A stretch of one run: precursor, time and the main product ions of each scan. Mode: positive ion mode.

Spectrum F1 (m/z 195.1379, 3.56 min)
[55.0549,0.11]; [67.0548,0.52]; [69.0705,0.18]; [79.0547,0.28]; [81.0340,0.22]; [81.0703,1.00]; [83.0496,0.15]; [83.0859,0.15]; [91.0546,0.30]; [93.0702,0.65]; [95.0858,0.40]; [97.0651,0.15]; [107.0858,0.30]; [117.0700,0.14]; [121.1012,0.13]; [131.0855,0.17]; [133.1011,0.45]; [135.1167,0.59]; [149.1323,0.25]; [159.1167,0.26]; [177.1272,0.21]; [195.1377,0.25]

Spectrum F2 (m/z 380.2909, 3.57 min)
[60.0563,0.09]; [81.0705,0.12]; [84.0561,0.19]; [93.0703,0.09]; [98.0716,0.11]; [98.0968,0.26]; [110.0729,0.09]; [112.0872,0.15]; [129.0896,0.09]; [140.1182,0.88]; [166.1339,0.25]; [180.1495,0.23]; [194.1649,0.17]; [212.1758,0.26]; [236.1764,0.12]; [264.2073,0.10]; [278.2227,1.00]; [279.2255,0.12]; [293.2459,0.23]; [322.2489,0.12]; [348.2644,0.60]; [349.2675,0.09]

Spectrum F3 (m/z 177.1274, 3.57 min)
[67.0548,0.10]; [69.0704,0.03]; [79.0547,0.10]; [81.0341,0.03]; [81.0704,0.19]; [91.0546,0.09]; [93.0703,0.23]; [95.0495,0.05]; [95.0859,0.05]; [97.0652,0.05]; [105.0702,0.06]; [107.0858,0.10]; [117.0700,0.12]; [119.0857,0.04]; [121.1012,0.07]; [131.0855,0.12]; [133.1012,0.24]; [135.0805,0.06]; [135.1169,0.09]; [149.1325,0.13]; [159.1168,0.36]; [177.1273,1.00]

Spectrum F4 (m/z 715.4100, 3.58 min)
[227.0354,0.02]; [229.0520,0.08]; [239.0723,0.04]; [241.0521,0.02]; [245.0470,0.17]; [257.0833,0.12]; [266.0574,0.04]; [267.0676,1.00]; [268.0705,0.13]; [271.0625,0.06]; [283.0623,0.03]; [284.0688,0.03]; [285.0782,0.40]; [286.0814,0.04]; [331.1343,0.02]; [332.1430,0.02]; [349.1459,0.39]; [350.1495,0.09]; [367.1566,0.23]; [368.1592,0.05]

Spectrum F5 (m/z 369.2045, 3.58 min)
[55.0546,0.02]; [60.0560,0.03]; [81.0703,0.04]; [83.0859,0.04]; [199.0621,0.02]; [213.0786,0.06]; [223.1022,0.02]; [229.0745,0.19]; [231.0906,0.04]; [241.1104,0.24]; [247.0847,0.04]; [251.0947,0.24]; [255.0906,0.04]; [259.1217,0.14]; [269.1057,1.00]; [270.1095,0.08]; [287.1169,0.21]; [315.1630,0.03]; [333.1736,0.54]; [334.1777,0.07]; [351.1839,0.77]; [352.1880,0.10]

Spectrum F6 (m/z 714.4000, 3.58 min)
[229.0522,0.06]; [239.0718,0.03]; [245.0469,0.15]; [253.0512,0.02]; [257.0834,0.13]; [259.0620,0.03]; [265.0743,0.04]; [266.0575,0.05]; [267.0674,1.00]; [268.0702,0.04]; [271.0624,0.07]; [283.0615,0.02]; [284.0686,0.04]; [285.0780,0.40]; [286.0808,0.03]; [331.1346,0.02]; [332.1439,0.03]; [348.1447,0.02]; [349.1456,0.42]; [350.1501,0.03]; [366.1580,0.02]; [367.1563,0.27]

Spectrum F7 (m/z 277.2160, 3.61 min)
[55.0549,0.26]; [67.0548,0.47]; [69.0704,0.35]; [71.0861,0.28]; [79.0547,0.49]; [81.0703,0.72]; [83.0859,0.25]; [93.0702,1.00]; [95.0858,0.51]; [99.0808,0.20]; [105.0700,0.23]; [107.0857,0.65]; [109.1012,0.28]; [111.0806,0.22]; [119.0856,0.23]; [121.1012,0.42]; [133.1010,0.29]; [135.1168,0.49]; [147.1165,0.27]; [149.1323,0.27]; [161.1318,0.19]; [277.2158,0.67]

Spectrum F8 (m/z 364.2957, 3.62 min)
[60.0562,1.00]; [69.0703,0.21]; [72.0562,0.09]; [79.0546,0.07]; [81.0703,0.15]; [84.0560,0.05]; [91.0546,0.05]; [93.0702,0.39]; [95.0857,0.11]; [97.0649,0.06]; [107.0857,0.35]; [109.1012,0.08]; [111.0804,0.07]; [126.1026,0.07]; [135.1167,0.15]; [144.1129,0.13]; [194.1648,0.08]; [196.1806,0.06]; [210.1609,0.07]; [212.1754,0.68]; [228.1703,0.08]; [364.2953,0.47]

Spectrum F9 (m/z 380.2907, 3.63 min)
[60.0563,0.20]; [69.0703,0.18]; [72.0561,0.24]; [81.0703,0.43]; [86.0604,0.25]; [93.0702,0.40]; [95.0860,0.13]; [98.0966,0.17]; [107.0856,0.34]; [109.1013,0.23]; [110.0727,0.15]; [128.0818,0.20]; [135.1169,0.14]; [140.1180,0.49]; [168.1133,0.22]; [210.1599,0.12]; [212.1752,0.24]; [228.1703,1.00]; [278.2225,0.19]; [304.2390,0.16]; [348.2642,0.97]; [380.2909,0.38]

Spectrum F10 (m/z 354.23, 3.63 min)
[79.0545,0.08]; [81.0701,0.10]; [86.0604,0.10]; [93.0701,0.14]; [114.0914,0.14]; [119.0855,0.10]; [133.1010,0.13]; [166.0981,0.09]; [218.8673,0.15]; [242.8872,0.09]; [262.8876,0.10]; [273.1698,0.09]; [308.7085,0.09]; [308.8979,0.18]; [335.2074,0.18]; [336.2115,0.09]; [342.2056,0.11]; [354.2329,1.00]

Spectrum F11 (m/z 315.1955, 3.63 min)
[83.0496,0.13]; [95.0858,0.22]; [107.0855,0.15]; [119.0855,0.14]; [157.1010,0.13]; [159.1168,0.13]; [171.1166,0.41]; [183.1169,0.14]; [185.1322,0.24]; [195.1171,0.16]; [197.1321,0.16]; [209.1323,0.27]; [211.1477,0.21]; [213.1274,0.15]; [227.1791,0.14]; [251.1793,0.28]; [255.1734,0.16]; [269.1891,0.21]; [279.1740,0.19]; [297.1845,1.00]; [298.1883,0.13]; [315.1956,0.17]

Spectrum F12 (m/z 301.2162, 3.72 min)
[81.0703,0.10]; [83.0497,0.21]; [93.0702,0.06]; [95.0857,0.09]; [105.0700,0.08]; [107.0863,0.05]; [109.0653,0.05]; [109.1018,0.04]; [119.0855,0.09]; [121.1021,0.05]; [123.1167,0.05]; [133.1015,0.09]; [145.1014,0.07]; [149.0969,0.04]; [157.1013,0.05]; [159.1172,0.07]; [185.1339,0.06]; [225.1646,0.05]; [245.1531,0.06]; [255.2101,0.04]; [283.2059,0.21]; [301.2161,1.00]

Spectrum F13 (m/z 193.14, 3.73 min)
[72.0450,0.04]; [100.0760,0.08]; [119.0493,1.00]; [120.0526,0.17]; [193.1417,0.12]

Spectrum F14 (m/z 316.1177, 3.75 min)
[105.0705,0.02]; [109.1012,0.03]; [237.0789,0.02]; [254.0811,0.07]; [255.0895,0.12]; [265.0724,0.02]; [268.0598,0.29]; [269.0626,0.03]; [270.0763,0.04]; [272.0910,0.19]; [282.0757,0.02]; [283.0836,0.25]; [284.0877,0.02]; [286.0706,1.00]; [287.0742,0.10]; [300.0860,0.02]; [301.0947,0.13]; [316.1177,0.84]

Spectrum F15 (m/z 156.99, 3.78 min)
[53.9397,0.05]; [72.9376,0.04]; [74.9380,0.30]; [78.9974,0.11]; [82.0655,0.05]; [84.0811,0.05]; [85.0400,0.02]; [92.9484,0.11]; [97.0078,0.22]; [106.9921,0.60]; [110.0715,0.05]; [113.9637,0.03]; [114.9665,0.02]; [115.9641,1.00]; [125.0025,0.75]; [126.9554,0.06]; [133.9499,0.03]; [133.9744,0.20]; [142.0776,0.02]; [144.9657,0.02]

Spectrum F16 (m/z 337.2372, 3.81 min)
[81.0703,0.20]; [93.0701,0.19]; [95.0858,0.28]; [105.0701,0.12]; [107.0857,0.34]; [109.1013,0.20]; [111.0805,0.14]; [119.0855,0.17]; [121.1012,0.35]; [123.1168,0.17]; [133.1010,0.17]; [135.0803,1.00]; [135.1166,0.25]; [137.0959,0.12]; [139.0752,0.15]; [147.1166,0.31]; [149.0959,0.22]; [149.1322,0.13]; [153.0908,0.17]; [161.1322,0.18]; [283.2057,0.12]; [337.2368,0.38]

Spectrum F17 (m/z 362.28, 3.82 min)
[60.0562,0.18]; [65.0950,0.05]; [69.0704,0.13]; [72.0562,1.00]; [81.0703,0.20]; [84.0560,0.06]; [85.0652,0.06]; [93.0702,0.40]; [94.0654,0.09]; [95.0858,0.10]; [105.0697,0.04]; [107.0857,0.34]; [109.0650,0.13]; [109.1013,0.12]; [133.1012,0.12]; [135.1166,0.10]; [150.1276,0.12]; [151.1116,0.09]; [192.1491,0.09]; [210.1598,0.61]; [226.1549,0.07]; [362.2798,0.40]

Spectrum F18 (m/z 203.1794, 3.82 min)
[64.0847,0.07]; [64.0883,0.33]; [69.0703,0.06]; [81.0703,0.32]; [84.9601,0.30]; [91.0544,0.15]; [93.0702,0.16]; [95.0859,0.57]; [105.0702,0.46]; [107.0855,0.29]; [109.1013,0.34]; [119.0856,0.36]; [121.1010,0.30]; [123.1170,0.11]; [133.1010,0.52]; [145.1008,0.12]; [147.1167,1.00]; [161.0959,0.22]; [161.1319,0.33]; [175.1478,0.14]; [185.1318,0.05]; [203.1794,0.91]

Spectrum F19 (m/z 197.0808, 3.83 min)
[165.0544,1.00]; [166.0578,0.21]; [197.0806,0.03]

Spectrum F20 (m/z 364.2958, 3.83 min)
[60.0563,1.00]; [67.0546,0.04]; [69.0704,0.44]; [72.0561,0.13]; [81.0703,0.55]; [84.0561,0.09]; [86.0604,0.04]; [93.0701,0.07]; [95.0858,0.13]; [97.0649,0.07]; [107.0856,0.06]; [109.1012,0.07]; [128.0818,0.06]; [137.1322,0.05]; [192.1497,0.05]; [196.1810,0.09]; [210.1596,0.21]; [212.1754,0.05]; [228.1704,0.75]; [229.1737,0.05]; [346.2839,0.09]; [364.2954,0.62]

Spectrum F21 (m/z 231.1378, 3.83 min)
[143.0854,0.02]; [157.1009,0.06]; [159.0801,0.02]; [160.0880,0.05]; [161.0959,0.07]; [170.1085,0.03]; [171.0800,0.03]; [183.0806,0.03]; [185.0960,0.02]; [185.1322,0.14]; [189.0910,0.05]; [195.1164,0.03]; [198.1037,1.00]; [199.1071,0.10]; [203.1430,0.05]; [213.1271,0.74]; [214.1308,0.09]; [231.1375,0.08]

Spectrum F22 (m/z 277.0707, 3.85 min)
[81.0703,0.05]; [93.0702,0.04]; [95.0861,0.05]; [105.0700,0.03]; [107.0858,0.04]; [121.1010,0.03]; [133.1011,0.03]; [135.1167,0.03]; [188.0466,0.06]; [201.0180,0.03]; [215.0339,0.03]; [216.0416,0.39]; [217.0463,0.04]; [219.0286,0.13]; [229.0128,0.07]; [233.0441,0.07]; [244.0365,0.10]; [247.0237,0.30]; [248.0275,0.04]; [262.0470,1.00]; [263.0499,0.09]; [277.0704,0.75]

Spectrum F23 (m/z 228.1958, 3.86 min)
[55.0549,0.22]; [67.0548,0.38]; [69.0705,0.25]; [81.0704,0.40]; [83.0859,0.45]; [85.0652,0.07]; [93.0702,0.11]; [95.0859,1.00]; [96.0893,0.06]; [97.0650,0.07]; [97.1015,0.23]; [105.0702,0.08]; [107.0858,0.06]; [109.1014,0.80]; [111.0805,0.06]; [119.0857,0.16]; [123.1166,0.08]; [133.1012,0.18]; [147.1170,0.07]; [175.1479,0.20]; [210.1855,0.06]; [212.0653,0.24]

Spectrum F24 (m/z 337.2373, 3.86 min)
[64.0534,0.15]; [81.0703,0.22]; [93.0702,0.17]; [95.0858,0.30]; [107.0858,0.31]; [109.1013,0.20]; [111.0806,0.14]; [119.0856,0.18]; [121.1012,0.31]; [123.1169,0.13]; [133.1012,0.18]; [135.0803,1.00]; [135.1167,0.24]; [139.0750,0.16]; [145.1012,0.13]; [147.1167,0.32]; [149.0960,0.18]; [153.0907,0.19]; [159.1167,0.13]; [161.1324,0.17]; [283.2047,0.14]; [337.2386,0.34]

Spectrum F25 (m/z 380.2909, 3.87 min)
[60.0563,0.46]; [69.0704,0.13]; [72.0561,0.19]; [81.0703,0.25]; [84.0560,0.12]; [95.0858,0.10]; [96.0811,0.69]; [97.0650,0.11]; [114.0912,0.16]; [126.1025,0.11]; [138.1024,1.00]; [140.1183,0.18]; [156.1130,0.79]; [194.1651,0.09]; [210.1603,0.10]; [212.1395,0.09]; [220.1813,0.11]; [224.1756,0.24]; [252.1958,0.09]; [294.2171,0.98]; [295.2212,0.09]; [348.2638,0.25]

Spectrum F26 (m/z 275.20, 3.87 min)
[55.0548,0.25]; [67.0547,0.17]; [69.0703,0.20]; [81.0702,0.42]; [83.0858,0.24]; [91.0544,0.49]; [93.0702,0.28]; [95.0857,0.21]; [105.0700,0.87]; [107.0856,0.25]; [119.0854,0.68]; [121.1012,0.19]; [131.0854,0.23]; [133.1011,1.00]; [145.1009,0.37]; [147.1165,0.87]; [159.1167,0.30]; [161.1319,0.27]; [173.1326,0.15]; [233.0443,0.58]; [257.1902,0.20]; [275.1998,0.69]

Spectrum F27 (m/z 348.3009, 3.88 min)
[60.0562,0.90]; [69.0704,0.39]; [72.0561,0.11]; [79.0544,0.05]; [81.0702,0.29]; [84.0812,0.12]; [86.0967,0.06]; [93.0702,0.24]; [95.0857,0.07]; [107.0857,0.17]; [109.1012,0.07]; [128.1181,0.77]; [135.1167,0.22]; [140.1182,0.13]; [194.1650,0.16]; [196.1805,0.55]; [197.1841,0.03]; [212.1752,0.04]; [262.2273,0.32]; [280.2382,0.22]; [330.2897,0.21]; [348.3005,1.00]

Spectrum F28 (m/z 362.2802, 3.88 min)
[60.0562,0.22]; [67.0548,0.04]; [69.0705,0.15]; [72.0561,1.00]; [79.0547,0.07]; [81.0703,0.22]; [84.0561,0.07]; [85.0650,0.08]; [93.0702,0.39]; [94.0654,0.09]; [95.0859,0.10]; [107.0858,0.36]; [109.0648,0.11]; [109.1015,0.09]; [133.1012,0.11]; [135.1167,0.07]; [150.1275,0.13]; [151.1122,0.07]; [192.1496,0.07]; [210.1597,0.69]; [226.1548,0.37]; [362.2796,0.51]

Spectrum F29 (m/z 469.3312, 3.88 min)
[81.0703,0.52]; [93.0701,0.50]; [95.0858,0.81]; [105.0701,0.40]; [107.0858,0.95]; [109.1013,0.56]; [119.0856,1.00]; [121.1013,0.90]; [133.1011,0.81]; [135.1167,0.40]; [145.1009,0.71]; [147.1163,0.42]; [155.0702,0.50]; [159.1167,0.63]; [173.1321,0.55]; [175.1481,0.46]; [187.1480,0.97]; [189.1639,0.37]; [193.0498,0.37]; [199.1477,0.65]; [201.1635,0.75]; [203.1425,0.38]

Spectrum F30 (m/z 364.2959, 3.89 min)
[60.0563,0.60]; [69.0704,0.54]; [72.0562,1.00]; [81.0703,0.83]; [84.0560,0.10]; [93.0701,0.18]; [94.0654,0.05]; [95.0858,0.23]; [107.0857,0.16]; [109.0648,0.11]; [109.1015,0.13]; [133.1011,0.14]; [135.1167,0.10]; [150.1278,0.09]; [192.1492,0.11]; [194.1646,0.07]; [210.1598,0.53]; [211.1625,0.05]; [212.1756,0.12]; [228.1706,0.45]; [346.2854,0.21]; [364.2954,1.00]

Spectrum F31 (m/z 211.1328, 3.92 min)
[55.0549,0.27]; [67.0548,0.27]; [69.0704,0.18]; [79.0547,0.28]; [81.0340,1.00]; [81.0703,0.38]; [83.0496,0.42]; [83.0860,0.40]; [91.0545,0.24]; [93.0702,0.22]; [95.0495,0.32]; [95.0859,0.29]; [97.1016,0.16]; [105.0702,0.22]; [107.0858,0.13]; [119.0856,0.28]; [129.0699,0.14]; [131.0855,0.13]; [133.1013,0.20]; [147.1167,0.21]; [157.1010,0.15]; [193.1222,0.15]

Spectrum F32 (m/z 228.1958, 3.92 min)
[55.0549,0.20]; [67.0548,0.37]; [69.0705,0.23]; [81.0704,0.46]; [83.0860,0.42]; [85.0655,0.06]; [93.0702,0.11]; [95.0859,1.00]; [96.0890,0.06]; [97.0651,0.07]; [97.1014,0.24]; [105.0701,0.06]; [107.0859,0.07]; [109.1014,0.64]; [111.0804,0.08]; [119.0854,0.12]; [123.1172,0.11]; [133.1012,0.14]; [147.1166,0.08]; [175.1482,0.21]; [210.1851,0.06]; [212.0649,0.06]

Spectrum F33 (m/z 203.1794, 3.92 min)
[67.0548,0.06]; [69.0703,0.09]; [81.0703,0.24]; [84.9600,0.13]; [91.0544,0.06]; [93.0702,0.14]; [95.0859,0.52]; [105.0701,0.27]; [107.0857,0.31]; [109.1014,0.37]; [119.0857,0.51]; [121.1012,0.17]; [123.1171,0.07]; [133.1012,0.34]; [135.1167,0.04]; [145.1011,0.04]; [147.1167,0.60]; [148.1199,0.02]; [161.0956,0.06]; [161.1324,0.24]; [175.1478,0.19]; [203.1793,1.00]

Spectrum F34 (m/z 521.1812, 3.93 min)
[107.0494,0.22]; [121.0286,1.00]; [167.0697,0.20]; [201.0909,0.05]; [229.0855,0.16]; [231.1008,0.20]; [248.0831,0.11]; [262.0991,0.09]; [263.1067,0.14]; [276.0783,0.12]; [290.0938,0.13]; [291.1012,0.24]; [293.0807,0.10]; [307.0953,0.10]; [308.1034,0.17]; [321.0743,0.11]; [336.0983,0.12]; [337.1064,0.23]; [353.1008,0.32]; [368.1247,0.38]; [369.1286,0.09]; [383.1483,0.43]

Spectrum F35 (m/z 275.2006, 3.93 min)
[55.0549,0.20]; [67.0547,0.33]; [69.0704,0.27]; [79.0547,0.34]; [81.0703,0.51]; [83.0858,0.18]; [91.0546,0.54]; [93.0701,0.43]; [95.0859,0.35]; [105.0702,0.98]; [107.0861,0.28]; [109.1015,0.21]; [117.0700,0.18]; [119.0857,0.81]; [121.1014,0.28]; [131.0857,0.30]; [133.1012,0.99]; [145.1011,0.36]; [147.1167,0.70]; [159.1168,0.33]; [161.1325,0.18]; [275.2002,1.00]

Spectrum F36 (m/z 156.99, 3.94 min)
[53.9398,0.03]; [57.0706,0.03]; [69.0705,0.03]; [72.9377,0.04]; [74.9381,0.29]; [78.9975,0.09]; [82.0656,0.03]; [84.0813,0.04]; [92.9485,0.10]; [97.0079,0.19]; [102.0917,0.13]; [106.9922,0.47]; [110.0714,0.03]; [113.9638,0.04]; [114.9661,0.03]; [115.9642,1.00]; [116.9732,0.02]; [125.0026,0.66]; [126.9554,0.06]; [133.9502,0.03]; [133.9745,0.21]

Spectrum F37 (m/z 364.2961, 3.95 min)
[60.0563,0.33]; [69.0704,0.18]; [72.0561,0.47]; [81.0704,0.47]; [93.0701,0.22]; [95.0857,0.12]; [98.0968,0.03]; [107.0860,0.24]; [109.1013,0.15]; [119.0852,0.03]; [123.1167,0.11]; [125.0959,0.04]; [135.1169,0.11]; [151.1120,0.04]; [194.1648,0.21]; [210.1605,0.11]; [212.1759,0.55]; [228.1700,0.12]; [304.2625,0.03]; [346.2852,0.28]; [347.2907,0.03]; [364.2950,1.00]

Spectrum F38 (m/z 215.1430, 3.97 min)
[105.0702,0.01]; [131.0858,0.01]; [141.0001,0.01]; [145.1010,0.12]; [146.1042,0.01]; [159.1166,0.01]; [173.0959,0.02]; [187.1479,0.07]; [188.1510,0.01]; [200.1192,0.02]; [215.1428,1.00]

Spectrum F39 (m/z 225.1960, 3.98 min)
[55.0548,0.02]; [61.0402,0.09]; [83.0859,0.13]; [100.1123,0.82]; [101.1156,0.04]; [125.0708,0.02]; [143.1177,0.18]; [225.1958,1.00]

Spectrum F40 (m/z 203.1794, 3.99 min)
[64.0510,0.15]; [67.0548,0.06]; [69.0704,0.08]; [81.0703,0.18]; [84.9601,0.12]; [91.0544,0.03]; [93.0702,0.12]; [95.0858,0.53]; [105.0701,0.21]; [107.0857,0.26]; [109.1013,0.36]; [119.0857,0.21]; [121.1013,0.15]; [123.1169,0.10]; [133.1011,0.20]; [143.0853,0.04]; [147.1166,0.48]; [161.0959,0.05]; [161.1324,0.16]; [175.1484,0.09]; [185.1319,0.12]; [203.1793,1.00]

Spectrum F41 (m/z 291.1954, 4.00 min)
[55.0549,0.38]; [67.0548,0.36]; [79.0546,0.43]; [81.0703,1.00]; [83.0860,0.29]; [93.0702,0.45]; [95.0858,0.38]; [97.1015,0.52]; [105.0703,0.37]; [107.0857,0.37]; [117.0700,0.40]; [119.0856,0.93]; [121.0647,0.38]; [125.0961,0.30]; [131.0857,0.40]; [135.0805,0.53]; [145.1009,0.59]; [147.0802,0.67]; [149.0962,0.33]; [249.1478,0.34]; [273.1840,0.33]; [291.1942,0.30]

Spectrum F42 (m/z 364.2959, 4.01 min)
[60.0563,0.31]; [67.0548,0.07]; [69.0705,0.44]; [72.0561,1.00]; [79.0547,0.11]; [81.0703,0.66]; [85.0652,0.09]; [91.0543,0.06]; [93.0702,0.51]; [95.0858,0.25]; [107.0857,0.52]; [109.1015,0.15]; [133.1011,0.08]; [135.1166,0.14]; [150.1278,0.10]; [194.1649,0.18]; [210.1599,0.21]; [212.1756,0.83]; [213.1784,0.06]; [228.1704,0.56]; [346.2855,0.08]; [364.2957,0.52]

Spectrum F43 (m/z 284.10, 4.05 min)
[239.0694,0.07]; [240.0747,0.02]; [267.0647,0.02]; [268.0726,0.57]; [269.0760,0.19]; [270.0793,0.01]; [284.0995,1.00]

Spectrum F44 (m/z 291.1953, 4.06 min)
[55.0549,0.39]; [67.0549,0.46]; [79.0546,0.51]; [81.0703,1.00]; [83.0861,0.30]; [91.0546,0.39]; [93.0703,0.49]; [95.0860,0.42]; [97.1015,0.47]; [105.0701,0.40]; [107.0859,0.57]; [109.0651,0.42]; [117.0701,0.47]; [119.0857,0.89]; [125.0961,0.40]; [131.0854,0.52]; [135.0806,0.88]; [143.0856,0.30]; [145.1010,0.71]; [147.0802,0.65]; [161.0960,0.38]; [273.1849,0.34]

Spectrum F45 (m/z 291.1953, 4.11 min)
[55.0549,0.41]; [67.0548,0.46]; [79.0547,0.55]; [81.0704,0.75]; [83.0860,0.33]; [91.0546,0.49]; [93.0702,0.41]; [95.0858,0.33]; [97.1015,0.57]; [105.0700,0.38]; [107.0858,0.55]; [117.0699,0.39]; [119.0856,0.96]; [121.0648,0.26]; [125.0961,0.43]; [131.0854,0.48]; [135.0803,0.41]; [143.0856,0.28]; [145.1010,0.56]; [147.0803,1.00]; [161.0960,0.26]; [273.1847,0.43]

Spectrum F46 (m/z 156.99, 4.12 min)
[53.9398,0.03]; [72.9376,0.03]; [74.9381,0.30]; [78.9975,0.09]; [82.0657,0.03]; [84.0812,0.04]; [92.9485,0.10]; [97.0079,0.20]; [102.0915,0.03]; [106.9922,0.49]; [110.0715,0.04]; [113.9638,0.04]; [114.9656,0.02]; [115.9642,1.00]; [125.0026,0.66]; [126.9555,0.05]; [133.9504,0.02]; [133.9746,0.21]; [142.0778,0.02]

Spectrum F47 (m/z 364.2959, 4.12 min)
[60.0564,0.04]; [69.0703,0.09]; [81.0702,0.03]; [84.0812,0.25]; [98.0716,0.03]; [98.0967,0.43]; [112.0873,0.04]; [123.0915,0.03]; [126.1026,0.07]; [140.1181,0.36]; [154.1336,0.04]; [180.1493,0.07]; [194.1651,0.16]; [196.1810,0.10]; [208.1807,1.00]; [209.1839,0.08]; [222.1964,0.08]; [250.1904,0.04]; [264.2430,0.14]; [304.2391,0.05]; [306.2533,0.06]; [332.2694,0.18]

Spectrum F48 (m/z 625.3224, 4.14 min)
[109.0265,0.05]; [114.0915,0.05]; [127.0121,0.03]; [135.0409,0.04]; [159.0789,0.04]; [161.0571,1.00]; [177.0518,0.04]; [189.0873,0.20]; [193.0838,0.13]; [201.0882,0.04]; [217.0829,0.04]; [243.0991,0.06]; [257.1517,0.03]; [259.1305,0.14]; [261.1096,0.62]; [289.1405,0.05]; [293.1357,0.05]; [327.1559,0.15]; [343.1510,0.04]; [361.1609,0.18]; [555.8626,0.03]; [614.0730,0.03]

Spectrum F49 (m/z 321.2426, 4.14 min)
[81.0703,0.61]; [93.0703,0.43]; [95.0859,0.67]; [105.0701,0.37]; [107.0857,0.67]; [109.1015,0.48]; [111.0806,0.51]; [119.0856,0.48]; [121.1012,0.71]; [123.0805,0.49]; [123.1168,0.38]; [125.0959,0.18]; [133.1010,0.45]; [135.1167,0.33]; [137.0961,0.19]; [145.1008,0.19]; [147.1166,0.39]; [149.1325,0.18]; [151.1115,0.22]; [159.1164,0.19]; [161.1324,0.24]; [321.2420,1.00]

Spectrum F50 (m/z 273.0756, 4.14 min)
[119.0855,0.01]; [131.0854,0.01]; [145.1012,0.01]; [147.0799,0.01]; [213.0544,0.02]; [227.0703,0.01]; [228.0414,0.20]; [229.0461,0.02]; [243.0649,0.38]; [244.0685,0.04]; [245.0805,0.01]; [255.0648,0.07]; [256.0669,0.01]; [258.0523,0.01]; [273.0754,1.00]

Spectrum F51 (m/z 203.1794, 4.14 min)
[55.0548,0.02]; [67.0548,0.05]; [69.0704,0.06]; [81.0704,0.20]; [84.9601,0.07]; [91.0544,0.04]; [93.0703,0.13]; [95.0858,0.55]; [96.0890,0.03]; [105.0700,0.19]; [107.0857,0.31]; [109.1013,0.35]; [119.0857,0.18]; [121.1012,0.21]; [123.1167,0.08]; [133.1010,0.20]; [135.1168,0.03]; [147.1166,0.42]; [148.1202,0.03]; [161.1322,0.18]; [175.1479,0.11]; [203.1792,1.00]

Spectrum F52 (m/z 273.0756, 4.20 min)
[145.1009,0.01]; [213.0541,0.02]; [228.0415,0.21]; [229.0464,0.02]; [243.0650,0.37]; [244.0690,0.04]; [255.0652,0.07]; [273.0754,1.00]

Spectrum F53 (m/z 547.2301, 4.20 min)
[63.9757,0.23]; [63.9794,0.08]; [97.9818,0.02]; [176.1512,0.02]; [178.0711,0.02]; [229.8403,0.02]; [230.7913,0.02]; [285.1093,1.00]; [286.1136,0.04]; [311.0748,0.02]; [474.9938,0.02]

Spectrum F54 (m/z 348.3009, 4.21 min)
[60.0563,1.00]; [69.0704,0.23]; [72.0562,0.12]; [79.0547,0.03]; [81.0703,0.47]; [93.0702,0.19]; [95.0859,0.11]; [107.0857,0.11]; [109.1014,0.03]; [135.1168,0.15]; [137.1324,0.04]; [194.1651,0.34]; [195.1684,0.02]; [196.1807,0.12]; [212.1755,0.07]; [330.2900,0.11]; [348.3008,0.14]

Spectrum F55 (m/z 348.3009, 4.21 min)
[60.0563,1.00]; [69.0705,0.24]; [70.0738,0.02]; [72.0562,0.11]; [79.0547,0.03]; [81.0704,0.48]; [82.0737,0.05]; [93.0703,0.18]; [95.0859,0.10]; [107.0858,0.10]; [109.1013,0.03]; [135.1168,0.14]; [136.1202,0.02]; [137.1325,0.03]; [194.1651,0.29]; [195.1687,0.07]; [196.1808,0.10]; [197.1842,0.02]; [212.1758,0.06]; [330.2903,0.07]; [331.2933,0.04]; [348.3007,0.09]

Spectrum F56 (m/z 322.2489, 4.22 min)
[55.0186,0.04]; [55.0548,0.03]; [60.0563,1.00]; [69.0705,0.05]; [72.0562,0.06]; [79.0549,0.05]; [81.0704,0.37]; [83.0860,0.04]; [91.0546,0.06]; [93.0703,0.73]; [95.0858,0.07]; [107.0858,0.18]; [109.1015,0.06]; [111.0807,0.17]; [135.1169,0.21]; [149.0232,0.15]; [170.1287,0.73]; [194.1653,0.19]; [212.1757,0.04]; [304.2381,0.33]; [305.2413,0.04]; [322.2487,0.31]

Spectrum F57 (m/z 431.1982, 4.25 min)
[119.0605,0.02]; [195.0918,0.09]; [220.0870,1.00]; [221.0905,0.10]; [237.1135,0.22]; [313.1447,0.52]; [314.1477,0.07]; [431.1980,0.87]

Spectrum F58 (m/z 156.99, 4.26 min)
[53.9398,0.03]; [72.9377,0.04]; [74.9381,0.29]; [78.9975,0.06]; [82.0657,0.04]; [84.0813,0.03]; [92.9485,0.10]; [97.0080,0.17]; [106.9922,0.44]; [110.0715,0.04]; [113.9638,0.03]; [114.9656,0.03]; [115.9643,1.00]; [125.0026,0.55]; [126.9555,0.04]; [133.9746,0.20]

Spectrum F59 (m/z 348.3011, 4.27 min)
[60.0563,1.00]; [69.0705,0.21]; [72.0562,0.12]; [79.0547,0.02]; [81.0703,0.43]; [93.0702,0.18]; [95.0859,0.13]; [107.0858,0.10]; [109.1015,0.04]; [135.1167,0.14]; [137.1321,0.03]; [194.1651,0.29]; [196.1807,0.13]; [212.1755,0.12]; [330.2898,0.09]; [348.3009,0.16]

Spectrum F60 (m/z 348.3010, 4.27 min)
[60.0563,1.00]; [61.0596,0.02]; [69.0704,0.23]; [72.0561,0.11]; [79.0547,0.03]; [81.0703,0.41]; [82.0736,0.05]; [93.0702,0.16]; [95.0859,0.12]; [107.0858,0.10]; [109.1014,0.02]; [135.1167,0.09]; [137.1322,0.03]; [194.1650,0.19]; [195.1687,0.05]; [196.1805,0.09]; [197.1842,0.02]; [212.1756,0.09]; [213.1792,0.03]; [330.2899,0.04]; [331.2929,0.02]; [348.3009,0.10]

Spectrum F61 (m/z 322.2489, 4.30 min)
[55.0185,0.04]; [60.0563,1.00]; [67.0547,0.03]; [69.0705,0.07]; [72.0561,0.04]; [79.0548,0.08]; [81.0703,0.13]; [83.0859,0.03]; [91.0546,0.09]; [93.0702,0.89]; [94.0735,0.03]; [95.0859,0.13]; [97.0650,0.08]; [107.0858,0.51]; [109.1014,0.09]; [111.0807,0.22]; [135.1169,0.12]; [170.1286,0.80]; [171.1321,0.03]; [194.1652,0.03]; [212.1754,0.05]; [322.2487,0.29]

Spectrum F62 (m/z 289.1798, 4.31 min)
[55.0549,0.07]; [57.0342,0.21]; [67.0549,0.07]; [79.0547,0.07]; [81.0703,0.08]; [83.0861,0.05]; [91.0546,0.07]; [95.0861,0.06]; [97.1017,0.05]; [105.0703,0.05]; [107.0495,0.06]; [107.0856,0.07]; [109.1014,0.05]; [119.0856,0.13]; [121.0648,0.05]; [135.0804,0.10]; [147.0805,0.07]; [159.0805,0.26]; [161.0958,0.06]; [233.1536,0.09]; [271.1693,0.15]; [289.1797,1.00]

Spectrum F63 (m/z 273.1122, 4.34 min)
[131.0853,0.15]; [140.1180,0.08]; [145.1011,0.15]; [157.1010,0.07]; [159.1171,0.08]; [181.0647,0.43]; [183.0806,0.09]; [185.0961,0.07]; [195.0808,0.27]; [198.0669,0.12]; [209.0597,0.94]; [210.0652,0.14]; [213.0910,0.90]; [214.0939,0.08]; [223.0760,0.11]; [226.0624,0.20]; [241.0858,1.00]; [242.0917,0.14]; [243.0653,0.13]; [257.0805,0.13]; [258.0879,0.25]; [273.1110,0.14]

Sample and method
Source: Euphorbiaceae
Mass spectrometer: Q-Exactive Plus
Preparation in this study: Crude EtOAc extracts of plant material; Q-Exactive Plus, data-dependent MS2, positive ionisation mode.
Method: Q-Exactive Plus, ddMS2, positive mode
Material: plant crude extract
Setting: New Caledonia
Extract: ethyl acetate
Data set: New Caledonian Euphorbiaceae part1
